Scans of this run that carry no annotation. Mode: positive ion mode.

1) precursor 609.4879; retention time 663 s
m/z = 82.9448,171.1134,259.1609,268.3029,316.2383,317.2354,452.3622,548.5367,569.4529,570.4628,590.6121,606.5042,607.4703,609.4826
Relative = 41,50,55,67,482,92,42,55,98,73,57,52,172,999

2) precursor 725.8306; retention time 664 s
m/z = 109.0980,416.3108,685.4324,686.4295,687.4544,689.5113,725.8324
Relative = 43,87,420,99,57,41,999

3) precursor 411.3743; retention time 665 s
m/z = 173.1070,187.1217,188.1256,396.3500,411.3736
Relative = 87,276,84,78,999

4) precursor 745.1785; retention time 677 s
m/z = 607.4750,691.5287,703.5192,742.5363,743.5394,743.5792,745.1768
Relative = 28,53,31,96,47,39,999

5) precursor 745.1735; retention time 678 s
m/z = 607.4694,683.5019,684.5188,691.5195,701.5054,703.5324,741.5561,742.5474,743.5291,745.1785
Relative = 30,62,24,32,30,47,24,60,32,999

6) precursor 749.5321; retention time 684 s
m/z = 419.2523,420.2587,681.5480,683.4998,703.5247,704.5283,705.5308,745.8404
Relative = 91,39,26,28,999,487,129,29

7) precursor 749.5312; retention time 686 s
m/z = 419.2536,420.2595,683.4958,703.5250,704.5285,705.5328,745.8416
Relative = 130,48,26,999,479,116,26

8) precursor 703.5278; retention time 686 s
m/z = 329.2454,419.2537,420.2600,421.3031,703.5250
Relative = 39,331,76,45,999

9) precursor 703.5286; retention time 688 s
m/z = 401.2566,419.2554,420.2585,421.2556,703.5235
Relative = 47,358,66,59,999

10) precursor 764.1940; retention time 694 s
m/z = 419.2623,693.5564,703.5237,704.5332,761.4872,762.4952,764.1911
Relative = 50,38,109,147,47,39,999

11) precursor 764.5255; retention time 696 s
m/z = 419.2513,693.5400,694.5515,703.5287,705.5333,761.4804,761.5494,762.6049,764.5252
Relative = 26,63,73,69,21,29,25,18,999

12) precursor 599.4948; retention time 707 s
m/z = 90.9756,158.9631,212.2354,213.2367,226.9454,272.1631,273.1728,300.1585,312.3248,320.2018,332.1846,333.1886,566.4584,596.5955,599.4934
Relative = 42,107,255,92,47,169,73,171,48,41,999,149,166,89,932

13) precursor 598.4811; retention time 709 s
m/z = 151.0731,158.9655,212.2379,226.9540,272.1641,302.1779,319.2618,332.1839,333.1894,566.4597,598.4816
Relative = 57,95,343,80,107,68,41,504,116,69,999

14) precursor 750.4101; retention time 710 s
m/z = 327.2271,403.2586,685.5203,693.3566,703.5180,709.3826,710.2809,710.3837,711.3781,712.3845,747.5924,748.5895
Relative = 51,30,35,27,24,999,20,440,571,214,81,55

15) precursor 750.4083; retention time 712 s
m/z = 327.2268,403.2583,685.5235,703.5221,709.3798,710.3823,711.3812,712.3835,713.3851,747.5956,748.5917
Relative = 42,40,38,22,999,530,458,172,41,49,42

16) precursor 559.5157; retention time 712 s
m/z = 559.1383,559.3432,559.3845,559.5143
Relative = 80,52,116,999

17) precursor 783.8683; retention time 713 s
m/z = 783.5381,783.8066,783.8734,784.2046
Relative = 835,33,999,704

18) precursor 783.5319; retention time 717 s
m/z = 502.2662,783.5370
Relative = 58,999

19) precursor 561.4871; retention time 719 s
m/z = 158.9634,282.2809,559.1312,559.3826,559.5189,561.4833
Relative = 95,69,74,158,673,999

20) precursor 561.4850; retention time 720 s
m/z = 90.9753,158.9627,559.1331,559.4001,559.5181,561.4858
Relative = 26,20,47,32,309,999

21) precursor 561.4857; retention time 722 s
m/z = 559.1356,559.3807,559.5167,561.4856
Relative = 28,40,270,999

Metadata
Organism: Homo sapiens
Mass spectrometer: maXis
Preparation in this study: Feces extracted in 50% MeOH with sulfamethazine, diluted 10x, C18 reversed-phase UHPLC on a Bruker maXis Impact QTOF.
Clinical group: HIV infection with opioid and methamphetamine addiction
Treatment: no buffer
Method: C18 RP-UHPLC, Bruker maXis Impact
Extract: 50% methanol
Material: feces
Dataset: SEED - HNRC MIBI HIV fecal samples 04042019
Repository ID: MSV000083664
